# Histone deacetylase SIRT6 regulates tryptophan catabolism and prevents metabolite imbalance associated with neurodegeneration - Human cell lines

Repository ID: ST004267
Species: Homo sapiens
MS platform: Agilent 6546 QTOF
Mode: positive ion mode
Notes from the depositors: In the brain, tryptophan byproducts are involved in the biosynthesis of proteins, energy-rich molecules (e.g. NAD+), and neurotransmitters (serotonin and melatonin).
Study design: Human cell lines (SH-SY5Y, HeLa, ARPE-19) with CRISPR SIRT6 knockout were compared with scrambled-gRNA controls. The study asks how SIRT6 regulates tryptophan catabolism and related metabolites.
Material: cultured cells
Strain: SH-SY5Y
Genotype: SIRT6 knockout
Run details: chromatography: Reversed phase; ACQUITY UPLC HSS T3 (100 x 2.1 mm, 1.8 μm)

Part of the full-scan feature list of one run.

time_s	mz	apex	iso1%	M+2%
77	116.524	1.7e4	-	-
77	200.972	1.7e4	-	-
77	143.996	1.7e4	-	-
77	117.594	1.6e4	-	-
78	133.059	6.4e4	-	-
78	51.985	5.6e4	-	-
78	198.940	5.2e4	16	15
78	72.080	4.9e4	-	-
78	280.992	4.2e4	23	21
78	310.975	3.0e4	-	-
78	263.146	2.8e4	-	-
78	130.134	2.7e4	-	-
78	76.555	2.5e4	-	-
78	171.005	2.4e4	-	-
78	84.081	2.3e4	-	-
78	234.181	2.3e4	-	-
78	383.929	2.1e4	-	-
78	312.919	1.9e4	-	-
78	161.128	1.7e4	-	-
79	51.057	1.4e5	-	-
79	133.097	1.0e5	-	-
79	130.086	9.1e4	-	-
79	309.974	6.7e4	-	-
79	268.947	6.2e4	-	-
79	353.946	4.0e4	-	-
79	325.160	3.6e4	-	-
79	311.972	3.2e4	-	-
79	270.945	2.8e4	31	-
79	269.948	2.6e4	-	-
79	183.963	2.3e4	-	-
79	384.926	2.3e4	-	-
79	296.942	1.8e4	-	-
79	398.905	1.7e4	-	-
80	215.087	7.2e4	-	-
80	160.181	3.5e4	-	-
80	252.947	2.6e4	-	-
80	214.139	1.7e4	-	-
82	105.042	1.3e5	-	-
82	169.094	1.2e5	-	-
82	476.906	9.3e4	22	-
82	544.893	7.8e4	-	-
82	612.880	7.2e4	-	-
82	386.924	7.1e4	-	-
82	111.089	7.0e4	-	-
82	140.068	6.5e4	-	-
82	132.003	6.5e4	-	-
82	680.868	5.9e4	-	-
82	178.058	5.4e4	-	-
82	152.947	5.2e4	-	-
82	220.934	5.0e4	-	-
82	748.855	4.8e4	-	-
82	288.920	4.5e4	-	-
82	168.147	4.5e4	-	-
82	65.012	4.2e4	-	-
82	279.229	2.9e4	-	-
82	124.037	2.7e4	-	-
82	884.829	2.7e4	-	-
82	356.907	2.5e4	-	-
82	600.282	2.4e4	-	-
82	838.836	2.0e4	-	-
82	610.886	2.0e4	-	-
82	524.898	1.8e4	-	-
83	406.948	1.1e5	-	-
83	474.935	9.2e4	-	-
83	496.917	8.0e4	-	-
83	564.903	6.5e4	-	-
83	632.889	5.1e4	-	-
83	566.887	4.9e4	-	-
83	384.966	4.6e4	-	-
83	106.950	4.3e4	-	-
83	700.876	3.6e4	-	-
83	708.864	3.2e4	-	-
83	549.933	2.6e4	-	-
83	798.834	2.4e4	-	-
83	768.863	2.2e4	-	-
83	640.880	2.2e4	-	-
83	790.846	2.1e4	-	-
83	866.820	2.0e4	-	-
83	617.911	1.7e4	-	-
84	674.033	1.2e5	-	-
84	164.920	1.2e5	-	-
84	764.003	9.1e4	-	-
84	831.990	7.8e4	-	-
84	696.015	6.9e4	-	-
84	742.018	6.2e4	-	-
84	899.977	5.1e4	-	-
84	572.902	4.8e4	-	-
84	595.929	4.6e4	-	-
84	663.914	4.3e4	-	-
84	594.884	4.2e4	-	-
84	685.898	3.9e4	-	-
84	662.871	3.7e4	-	-
84	967.964	3.6e4	-	-
84	684.853	3.5e4	-	-
84	809.999	3.0e4	-	-
84	571.918	2.6e4	-	-
84	639.904	2.5e4	-	-
84	753.885	2.4e4	-	-
84	752.841	2.3e4	-	-
84	820.828	1.8e4	-	-
84	661.887	1.7e4	-	-
86	362.925	1.4e5	-	-
86	191.076	1.2e5	-	-
86	232.907	8.8e4	-	-
86	242.925	6.6e4	-	-
86	197.101	3.9e4	-	-
86	219.082	3.1e4	-	-
86	174.938	2.3e4	-	-
86	164.929	1.7e4	-	-
87	218.919	1.1e5	-	-
87	148.935	9.6e4	-	-
87	184.073	7.1e4	-	-
87	200.040	4.9e4	-	-
87	222.029	3.8e4	-	-
87	354.894	3.5e4	-	-
87	365.105	2.4e4	-	-
87	147.076	1.7e4	-	-
88	82.945	1.4e5	-	-
88	169.058	9.0e4	-	-
88	264.013	8.2e4	-	-
88	140.903	7.7e4	-	-
88	96.922	5.3e4	-	-
88	264.852	5.3e4	-	-
88	266.849	5.3e4	-	-
88	324.807	3.6e4	-	-
88	266.010	2.6e4	-	-
88	98.919	2.1e4	-	-
96	146.165	1.0e5	10	-
96	215.223	6.7e4	-	-
96	203.222	5.7e4	-	-
96	216.922	3.6e4	-	-
96	245.233	2.8e4	-	-
97	158.165	1.0e5	-	-
97	206.893	7.8e4	-	-
97	208.890	5.3e4	-	-
97	324.808	3.6e4	-	-
97	264.852	3.5e4	-	-
97	266.849	3.4e4	-	-
97	322.811	2.7e4	-	-
97	382.766	2.6e4	-	-
97	440.724	2.2e4	-	-
97	148.935	1.9e4	-	-
97	384.763	1.8e4	-	-
97	442.721	1.7e4	-	-
97	222.867	1.7e4	-	-
97	326.804	1.6e4	-	-
98	383.115	6.8e4	-	-
98	264.013	6.1e4	-	-
98	399.144	4.9e4	-	-
98	134.019	2.3e4	-	-
98	266.010	2.2e4	-	-
98	124.037	1.9e4	-	-
98	366.913	1.7e4	-	-
98	308.954	1.7e4	-	-
98	364.915	1.6e4	-	-
99	314.779	1.3e5	-	-
99	154.058	1.3e5	-	-
99	122.071	1.1e5	-	-
99	258.817	9.6e4	-	-
99	372.737	9.1e4	-	-
99	191.040	8.9e4	-	-
99	316.776	8.8e4	-	-
99	430.696	8.5e4	-	-
99	432.693	8.2e4	-	-
99	312.782	8.2e4	-	-
99	374.734	7.4e4	-	-
99	200.859	6.1e4	-	-
99	370.740	5.6e4	-	-
99	490.651	5.5e4	-	-
99	272.794	5.4e4	-	-
99	160.034	5.1e4	-	-
99	261.011	5.0e4	-	-
99	318.969	4.9e4	-	-
99	488.654	4.8e4	-	-
99	142.047	4.6e4	-	-
99	434.690	4.5e4	-	-
99	164.029	4.4e4	-	-
99	270.797	4.4e4	-	-
99	330.752	4.4e4	-	-
99	388.711	4.2e4	-	-
99	212.839	4.2e4	-	-
99	248.998	4.1e4	-	-
99	782.441	4.0e4	-	-
99	446.669	4.0e4	-	-
99	428.699	3.9e4	-	-
99	448.667	3.7e4	-	-
99	548.610	3.7e4	-	-
99	492.648	3.6e4	-	-
99	376.731	3.6e4	-	-
99	780.443	3.5e4	-	-
99	390.708	3.5e4	-	-
99	112.895	3.4e4	-	-
99	606.568	3.4e4	-	-
99	170.032	3.3e4	-	-
99	275.951	3.3e4	-	-
99	271.964	3.1e4	-	-
99	320.966	3.1e4	26	-
99	798.414	3.1e4	-	-
99	332.750	3.0e4	-	-
99	784.437	3.0e4	-	-
